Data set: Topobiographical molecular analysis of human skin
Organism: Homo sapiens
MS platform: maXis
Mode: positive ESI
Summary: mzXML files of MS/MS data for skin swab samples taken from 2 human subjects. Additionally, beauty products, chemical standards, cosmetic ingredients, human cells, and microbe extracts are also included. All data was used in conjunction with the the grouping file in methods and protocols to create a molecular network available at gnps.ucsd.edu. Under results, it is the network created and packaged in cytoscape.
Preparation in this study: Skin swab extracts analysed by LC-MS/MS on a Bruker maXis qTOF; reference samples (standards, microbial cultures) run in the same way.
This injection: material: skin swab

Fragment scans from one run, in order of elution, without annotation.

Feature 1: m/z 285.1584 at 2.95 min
214.089 100
190.953 60
226.112 60
120.086 58
205.129 58
171.129 56
279.736 56
105.067 53
123.054 53
207.153 53
137.053 51
224.087 51
261.103 51
91.057 49
136.082 49
140.103 49
267.154 49
107.081 47
135.082 47
149.065 47
167.072 47
184.108 47
137.103 44
166.061 44
173.145 44
191.074 44
200.176 44
224.140 44

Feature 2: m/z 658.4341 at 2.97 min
655.420 100
477.172 97
502.803 97
609.825 81
656.680 81
133.077 78
304.152 75
611.741 75
617.652 75
637.014 75
641.181 75
656.063 75
519.317 72
232.080 69
594.805 69
184.076 67
393.698 67
429.189 67
656.629 67
126.055 64
135.084 64
255.112 64
280.069 64
281.161 64
314.015 64
540.623 64
562.476 64
574.565 64

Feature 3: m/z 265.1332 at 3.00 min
173.060 100
205.085 97
190.062 44
217.086 38
203.070 26
206.088 24
115.053 17
145.065 13
235.096 11
209.116 10
174.062 8
249.145 8
218.091 8
117.071 7
116.058 7
155.061 6
187.074 6
128.061 6
247.093 6
102.046 6
204.073 5
157.064 5
107.085 5
223.094 5
147.044 4
182.105 4
202.065 4
191.064 4

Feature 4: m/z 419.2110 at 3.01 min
205.087 100
217.086 51
235.097 38
167.069 35
265.106 31
145.065 28
173.059 27
383.148 24
401.158 24
117.070 21
190.063 19
330.110 17
247.096 16
156.056 15
351.123 14
331.115 13
206.089 12
115.054 12
266.113 7
384.153 7
208.050 7
269.079 6
323.123 6
191.069 6
155.058 6
272.068 6
219.098 6
116.060 5

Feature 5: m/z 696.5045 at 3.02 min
679.412 100
680.415 47
177.110 28
133.084 13
221.137 13
681.415 13
600.208 12
265.162 11
309.188 10
441.267 10
175.097 9
397.243 8
307.181 7
301.105 7
442.092 7
595.358 7
600.691 7
673.762 6
286.159 6
353.169 6
371.233 6
408.238 6
442.269 6
381.187 6
591.351 6
415.253 6
515.816 6
195.103 5

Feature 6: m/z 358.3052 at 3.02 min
199.180 100
227.176 63
163.076 32
245.186 28
133.084 21
105.032 18
200.183 17
132.103 11
164.079 11
155.099 8
144.073 8
199.130 8
228.178 7
239.148 6
356.277 5
212.096 5
281.162 5
287.133 5
146.092 5
125.063 5
151.101 5
166.086 5
207.047 5
340.712 5
151.041 4
162.876 4
176.035 4
177.113 4

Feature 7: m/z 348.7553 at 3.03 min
185.115 100
340.208 33
340.705 20
133.086 19
232.127 14
199.128 9
188.101 9
187.122 8
243.149 8
347.154 8
255.113 7
144.084 7
221.143 7
97.065 7
266.171 6
329.162 6
163.074 6
177.113 6
155.097 5
166.095 5
189.100 5
341.216 5
134.093 5
163.122 5
287.242 5
310.071 5
143.137 5
143.851 5

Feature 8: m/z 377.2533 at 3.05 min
171.101 100
189.112 55
125.096 13
190.115 7
172.104 7
97.101 6
211.175 4
153.088 4
107.086 3

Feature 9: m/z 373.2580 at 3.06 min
211.170 100
193.160 51
135.117 23
212.173 20
109.101 18
175.148 17
119.085 12
133.101 9
185.115 8
95.086 6
194.162 5
137.097 5
107.086 5
149.132 5
136.121 5
121.099 4
179.070 4
99.080 3
105.071 3
151.109 3

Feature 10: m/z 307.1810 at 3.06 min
247.082 100
235.238 75
291.205 73
305.131 70
287.116 68
175.100 65
109.063 62
234.160 62
195.166 60
235.134 60
264.089 60
191.143 58
237.123 55
245.154 55
305.192 55
117.055 52
120.075 52
227.070 52
229.071 52
245.067 52
289.146 52
99.042 50
179.112 50
271.163 50
290.900 50
119.086 48
197.046 48
273.141 48

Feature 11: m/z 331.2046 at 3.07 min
149.059 100
150.064 20
105.036 20
155.107 17
175.142 12
171.099 12
176.101 10
144.114 10
175.110 10
280.066 10
301.135 9
184.036 9
258.110 9
181.129 9
245.107 9
137.102 8
228.076 8
295.176 8
143.103 8
166.056 8
168.063 8
177.044 8
199.069 8
204.012 8
242.103 8
311.210 8
169.059 8
169.080 8

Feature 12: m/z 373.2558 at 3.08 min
211.169 100
193.158 32
135.116 29
133.085 22
109.101 14
177.113 14
212.172 10
209.154 10
119.085 9
175.146 8
221.137 8
155.105 7
185.118 7
124.079 7
144.078 7
153.129 7
194.165 7
109.061 7
258.196 6
151.147 6
364.187 5
137.063 4
146.049 4
166.092 4
199.134 4
333.159 4
102.064 4
124.113 4

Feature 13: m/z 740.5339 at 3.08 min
723.439 100
724.440 57
223.162 26
182.080 21
646.620 20
275.192 19
512.340 19
644.730 19
181.097 18
240.050 18
340.094 18
367.197 18
429.145 18
546.199 18
669.634 18
133.088 18
177.109 18
319.198 17
559.824 17
684.274 17
266.148 16
283.092 16
350.122 16
533.330 16
617.390 16
627.734 16
688.343 16
175.095 16

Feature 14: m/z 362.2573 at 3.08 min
177.112 100
221.139 98
243.149 88
133.087 87
199.125 81
163.076 79
155.099 56
105.033 54
164.076 36
343.149 31
265.163 29
308.179 28
258.100 21
357.238 20
102.067 19
168.102 19
200.131 19
142.980 18
110.062 17
124.084 17
264.076 17
137.054 17
151.156 17
201.052 17
239.141 17
318.134 17
318.699 17
327.191 17

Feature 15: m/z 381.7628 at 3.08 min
373.213 100
373.716 34
232.129 31
362.225 31
177.113 16
370.734 16
374.218 15
144.075 12
379.207 11
166.090 10
254.139 10
221.134 10
362.720 9
380.211 9
133.088 8
253.086 8
380.154 8
292.792 7
371.231 7
340.216 7
277.098 6
373.773 6
146.092 6
227.100 6
240.119 6
329.189 6
360.074 6
99.086 6

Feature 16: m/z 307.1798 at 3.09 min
305.136 100
198.116 63
174.015 56
182.107 56
128.049 54
197.065 54
219.061 54
141.096 52
171.079 52
195.094 52
215.168 52
151.080 50
163.115 50
182.058 50
223.082 50
271.163 48
130.044 46
163.041 46
166.030 46
207.145 46
248.095 46
257.140 46
270.172 46
290.073 46
123.037 44
160.077 44
221.108 44
235.122 44

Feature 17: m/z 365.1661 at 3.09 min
133.085 100
198.088 87
221.137 76
363.179 74
124.081 59
172.095 54
181.046 54
197.132 52
121.099 48
155.095 48
177.117 48
319.081 48
137.058 46
185.116 46
241.111 46
243.125 46
281.085 46
134.065 44
223.153 44
205.123 43
258.087 43
286.146 43
339.196 43
355.710 43
130.139 41
203.101 41
313.135 41
121.064 39

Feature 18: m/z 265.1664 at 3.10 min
209.117 100
249.145 55
167.105 45
217.048 39
247.090 39
205.083 32
107.085 31
250.146 31
263.123 31
109.062 28
235.062 28
209.065 26
201.083 25
117.079 24
203.138 24
76.903 23
111.011 23
122.071 22
127.113 22
173.096 22
231.139 22
120.088 21
149.093 21
151.073 21
177.007 21
179.101 21
200.089 21
201.038 21

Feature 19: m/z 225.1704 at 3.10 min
207.138 100
137.098 18
149.096 18
189.129 15
167.109 14
181.118 14
208.138 14
121.104 13
107.085 11
198.080 10
121.063 10
209.031 9
135.117 9
154.996 9
95.080 8
129.071 8
163.108 8
97.028 8
131.081 8
139.111 8
162.068 8
120.981 8
127.108 8
147.115 8
208.037 8
209.116 8
125.056 7
125.097 7

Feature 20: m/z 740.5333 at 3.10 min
723.433 100
410.172 47
410.237 40
725.466 38
161.095 34
580.701 32
263.269 31
348.157 31
432.154 31
606.300 31
183.004 30
221.138 30
288.119 30
307.164 30
393.276 30
495.597 30
646.317 30
696.132 30
224.111 29
324.188 29
360.157 29
409.217 29
476.690 29
583.772 29
620.224 29
738.452 29
222.124 28
349.256 28

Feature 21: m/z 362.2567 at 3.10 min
163.076 100
326.233 54
105.032 50
327.232 43
133.085 37
164.083 36
221.134 33
324.211 30
360.242 28
163.115 26
177.111 26
305.133 26
325.198 26
123.044 24
345.161 24
343.211 23
273.108 19
360.198 19
243.149 19
269.023 18
314.167 18
360.161 18
242.010 17
307.193 17
155.097 17
196.129 17
293.159 17
308.214 17

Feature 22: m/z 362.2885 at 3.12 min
163.075 100
326.231 56
251.203 43
308.222 37
105.034 32
327.239 21
95.090 14
199.127 14
106.039 13
187.129 12
344.235 12
233.191 11
215.179 10
91.056 9
151.092 9
161.016 9
269.204 8
177.095 8
280.223 8
252.202 8
353.139 8
109.102 7
165.083 7
167.067 7
332.300 7
135.080 7
157.065 7
164.196 7

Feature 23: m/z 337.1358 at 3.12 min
335.177 100
192.101 39
301.142 38
335.146 31
172.860 27
217.021 27
161.102 25
216.093 25
252.124 25
214.116 24
129.102 23
164.074 23
220.097 22
243.127 22
316.303 22
105.057 21
164.958 21
282.176 21
286.067 20
103.055 19
163.077 19
191.066 19
203.081 19
213.088 19
217.118 19
277.145 19
299.123 19
122.031 19

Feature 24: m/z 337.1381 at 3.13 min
335.180 100
301.167 69
192.098 66
284.153 30
220.093 29
105.034 27
317.071 27
135.045 25
252.095 25
256.079 24
321.185 24
209.117 23
235.861 23
115.070 22
145.106 22
177.031 22
230.128 22
275.090 22
289.217 22
308.075 22
320.203 22
131.077 22
161.059 22
163.135 22
213.099 22
253.072 22
261.108 22
262.147 22

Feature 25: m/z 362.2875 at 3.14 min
163.077 100
248.138 52
105.033 40
291.202 21
167.071 21
164.079 20
313.102 17
237.068 16
288.163 16
195.139 15
117.068 14
202.091 14
211.133 14
360.210 14
129.098 14
157.067 14
209.084 14
156.112 13
232.075 13
289.190 13
296.029 13
324.234 13
120.083 13
121.062 13
131.087 13
132.106 13
168.042 13
307.155 13

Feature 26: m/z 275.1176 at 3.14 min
232.180 100
95.060 12
233.184 11
103.033 8
135.045 8
203.161 8
257.252 8
203.044 7
183.136 7
189.040 7
257.156 7
133.072 7
188.152 7
107.051 7
273.102 7
145.099 6
150.130 6
169.050 6
174.044 6
201.077 6
217.039 6
258.087 6
138.124 6
216.131 6
247.076 6
264.092 6
131.071 6
135.906 6

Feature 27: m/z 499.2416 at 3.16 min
337.103 100
107.049 47
335.182 35
339.211 26
496.682 26
338.105 25
261.153 24
497.249 24
497.193 24
496.180 22
415.154 21
190.053 20
423.127 19
312.088 18
169.072 18
210.085 18
133.068 17
450.239 17
482.783 17
317.113 16
341.147 16
361.116 16
367.259 16
414.869 16
475.298 16
151.035 16
157.107 16
196.134 16

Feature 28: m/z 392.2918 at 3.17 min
233.165 100
261.159 57
120.079 48
279.173 24
234.172 14
185.113 12
233.114 9
124.080 8
231.101 8
148.050 8
193.119 7
245.187 7
262.165 7
146.099 7
149.051 7
173.137 7
349.122 7
159.089 7
179.077 7
233.075 7
235.162 7
259.175 7
261.031 7
267.080 7
307.019 7
347.234 7
352.422 7
382.192 7

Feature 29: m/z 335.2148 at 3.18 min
150.062 100
333.178 86
185.113 77
227.133 77
149.060 73
270.133 70
125.019 64
265.075 61
129.064 59
149.036 59
235.092 59
264.173 59
167.075 55
229.169 55
143.106 52
157.102 52
186.075 52
293.224 52
181.083 50
216.155 50
225.082 50
242.085 50
315.190 50
105.031 48
171.101 48
208.102 48
313.149 48
189.166 45

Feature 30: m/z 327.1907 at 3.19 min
137.059 100
325.198 79
163.076 61
295.134 34
133.065 30
325.156 23
103.056 19
125.097 18
296.138 16
131.049 16
145.063 16
251.203 16
138.063 14
143.089 13
185.115 13
309.208 13
215.176 12
267.270 12
123.042 12
104.059 11
270.133 11
291.194 11
93.076 11
149.059 11
169.121 11
193.982 11
233.193 11
285.274 11

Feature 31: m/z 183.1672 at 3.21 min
156.139 100
181.049 55
157.140 29
154.061 14
163.031 12
153.055 11
108.027 8
155.903 8
169.054 7
107.085 6
181.086 6
147.118 6
126.063 6
135.082 6
138.027 5
145.075 5
173.022 5
155.065 5
165.086 5
170.056 5

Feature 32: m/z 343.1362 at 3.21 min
163.075 100
181.051 86
105.033 79
149.059 72
283.027 49
265.017 47
238.055 29
164.077 25
284.027 23
325.094 19
267.019 19
168.997 18
220.990 17
140.050 16
230.070 16
251.198 14
238.999 12
106.042 11
194.971 11
325.171 11
309.206 10
141.072 10
265.052 10
132.099 10
237.073 10
239.059 10
111.036 9
150.979 9

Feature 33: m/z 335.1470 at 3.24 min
230.070 100
267.058 24
150.061 14
179.010 12
285.061 12
215.017 11
333.204 10
145.014 10
249.044 10
105.032 10
160.990 9
163.025 8
105.049 7
239.108 7
135.108 7
333.132 7
320.108 7
324.166 6
111.081 6
257.162 6
117.053 6
133.065 6
230.103 6
232.064 6
216.102 6
319.191 6
325.147 6
201.983 5

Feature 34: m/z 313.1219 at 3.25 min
149.059 100
151.040 33
105.034 27
295.089 20
169.048 17
175.113 13
277.158 12
279.141 10
261.182 10
275.198 9
293.118 9
211.073 9
262.060 9
241.111 8
110.041 8
199.136 8
227.091 8
203.098 8
265.111 8
106.036 8
132.057 8
136.075 8
149.099 8
193.156 8
218.074 8
115.052 7
149.133 7
150.985 7

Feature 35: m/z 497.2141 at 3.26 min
151.039 100
313.089 56
169.049 35
185.081 30
295.080 23
337.107 19
275.087 13
153.054 12
152.044 9
211.064 8
154.062 7
296.082 7
289.096 7
186.087 6
125.061 6
185.116 6
123.042 6
314.090 5
495.186 5
289.141 5
480.291 5
333.166 4
338.108 4
495.299 4
325.106 4
264.205 4
332.108 4
421.141 4

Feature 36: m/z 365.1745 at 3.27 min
363.185 100
165.089 56
243.096 56
185.113 53
252.193 51
357.137 49
195.099 47
104.061 38
137.061 38
261.147 36
121.101 34
169.088 33
186.097 33
311.226 33
213.122 32
262.112 32
217.862 30
308.229 30
108.021 29
165.114 29
167.072 29
184.149 29
191.113 29
221.987 29
228.141 29
252.227 29
254.176 29
271.163 29

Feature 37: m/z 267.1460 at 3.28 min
265.141 100
249.155 85
227.031 79
125.090 69
147.121 58
263.059 56
151.080 50
247.082 50
195.164 48
213.126 48
265.247 48
135.040 46
191.110 46
222.153 46
229.072 46
229.214 46
153.127 44
234.123 44
265.101 44
117.001 42
139.070 42
145.097 42
195.077 42
261.041 42
165.090 40
194.087 40
223.067 40
211.060 38

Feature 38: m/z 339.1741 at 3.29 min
337.104 100
337.196 17
138.070 8
209.130 8
238.129 7
201.850 7
139.016 7
181.048 6
262.096 6
326.188 6
117.085 6
157.097 6
256.107 6
326.105 6
105.033 6
128.076 6
167.121 6
209.084 6
217.064 6
281.114 6
304.206 6
305.218 6
140.984 6
177.072 6
267.102 6
269.147 6
301.211 6
322.104 6

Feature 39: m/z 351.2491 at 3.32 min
149.092 100
349.199 98
349.160 66
108.079 55
274.098 55
319.685 53
96.044 51
222.055 51
295.157 49
333.201 49
123.114 47
142.090 47
189.057 47
313.145 47
130.044 45
146.114 45
215.031 45
334.236 45
143.106 43
153.054 43
110.072 41
128.078 41
161.125 41
207.133 40
172.129 38
181.049 38
187.115 38
216.084 38

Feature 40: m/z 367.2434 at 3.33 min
365.135 100
365.192 27
251.125 25
349.197 15
309.170 13
291.153 10
233.076 9
185.115 8
207.102 8
293.132 7
134.102 7
365.235 6
252.133 6
223.171 6
303.094 6
248.067 5
93.070 5
253.153 5
86.890 5
108.083 5
171.092 5
135.082 5
143.084 5
209.124 5
223.100 5
275.133 5
115.042 5
152.015 5

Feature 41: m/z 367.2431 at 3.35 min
365.136 100
365.192 11
251.124 7
252.120 5
127.113 4
219.135 4
169.126 4
208.101 4
331.191 4
135.077 4
251.076 4
273.075 4
291.165 4
321.166 4
181.128 4
205.118 4
207.067 4
360.236 4
107.047 4
173.127 4
235.169 4
245.151 4
285.138 4
337.244 4
346.178 4
351.213 4
364.262 4
127.970 3

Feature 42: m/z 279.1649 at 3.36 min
211.076 100
225.089 91
232.170 85
237.091 62
212.079 28
115.053 21
105.032 20
172.082 20
199.071 20
200.077 17
183.076 17
277.141 17
119.036 15
191.068 15
233.072 14
247.138 14
170.108 14
131.049 13
132.056 13
145.075 13
238.107 13
107.089 13
128.062 13
135.077 13
143.001 13
191.019 13
192.081 13
236.160 13

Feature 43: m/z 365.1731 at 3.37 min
251.125 100
309.168 72
167.068 38
110.072 29
363.182 29
77.962 28
113.976 27
101.027 26
214.125 26
95.053 24
103.013 24
222.067 24
258.106 24
331.191 24
346.215 24
291.164 23
195.105 22
223.028 22
232.004 22
240.084 22
264.063 22
109.104 21
228.132 21
323.221 21
120.082 20
149.048 20
177.063 20
185.113 20

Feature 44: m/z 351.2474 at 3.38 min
307.142 100
293.135 70
235.099 56
333.209 47
213.087 40
155.036 38
349.198 34
111.048 33
289.140 33
100.074 29
223.097 29
236.091 29
345.883 28
191.110 27
195.097 27
223.008 27
229.076 27
255.170 27
291.117 27
342.162 27
149.065 26
255.100 26
333.123 26
349.123 26
107.015 25
167.118 25
199.114 25
207.104 25

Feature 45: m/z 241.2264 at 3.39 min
225.148 100
223.131 93
163.072 83
165.126 66
201.046 66
207.132 66
209.152 64
239.160 61
183.138 58
123.117 54
184.077 54
222.155 49
232.086 49
170.049 47
233.087 47
239.090 47
119.090 46
98.971 44
178.067 44
203.109 44
153.059 42
181.083 42
187.083 42
223.095 42
97.066 41
105.035 41
121.099 41
124.082 41

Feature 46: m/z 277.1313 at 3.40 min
262.137 100
147.086 82
107.087 76
175.073 74
234.954 74
109.063 71
217.085 71
255.154 66
151.038 63
143.999 61
275.050 61
115.076 55
134.104 55
178.999 55
209.069 53
250.088 53
268.065 53
147.115 50
190.072 50
195.906 50
235.128 50
255.119 50
257.248 50
223.162 37

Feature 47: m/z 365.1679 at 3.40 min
207.124 100
363.178 98
363.209 63
147.077 61
164.084 59
251.131 59
184.108 55
151.077 53
167.067 53
105.035 51
124.999 51
133.061 51
194.980 51
267.151 51
123.039 49
147.118 49
355.148 47
111.082 43
157.099 43
175.081 43
176.104 43
181.088 43
183.036 43
243.097 43
274.189 43
309.196 43
313.181 43
346.201 43

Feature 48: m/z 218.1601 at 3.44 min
201.112 100
129.053 32
111.044 19
202.116 12
101.059 11
183.100 10
112.048 6
155.105 5
168.053 4
130.062 4
102.059 4
131.091 4
203.118 4
216.108 4
165.094 4
173.137 4
203.036 4
187.796 3
191.061 3
105.033 3
141.023 3
147.063 3
151.195 3
157.104 3
189.092 3
199.075 3
215.016 3
128.054 3

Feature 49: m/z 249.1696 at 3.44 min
191.146 100
230.115 69
207.116 64
161.062 62
201.128 60
241.071 55
164.073 52
247.060 52
117.070 50
139.003 50
154.091 50
159.067 50
159.125 50
205.051 50
123.116 48
184.076 48
227.088 48
242.072 48
247.128 48
211.061 45

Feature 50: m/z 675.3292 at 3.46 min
151.039 100
313.091 74
365.135 24
337.105 15
327.158 14
314.096 12
325.201 11
152.040 11
328.159 10
163.076 9
373.180 9
345.159 8
211.060 7
337.214 7
552.976 7
343.156 7
496.266 7
137.058 7
479.302 7
669.423 7
169.049 6
97.101 6
157.099 6
464.273 6
585.131 6
667.361 6
255.071 6
263.120 6

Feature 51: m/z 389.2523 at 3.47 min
255.125 100
229.088 97
382.157 93
212.162 86
233.075 83
340.087 83
357.197 83
91.052 79
151.097 79
207.104 79
114.090 76
123.043 76
172.111 76
259.120 76
372.174 76
119.049 72
133.063 72
189.084 72
219.076 72
245.129 72
261.095 72
274.062 72
292.116 72
325.187 72
329.154 72
335.260 72
353.146 72
149.019 69
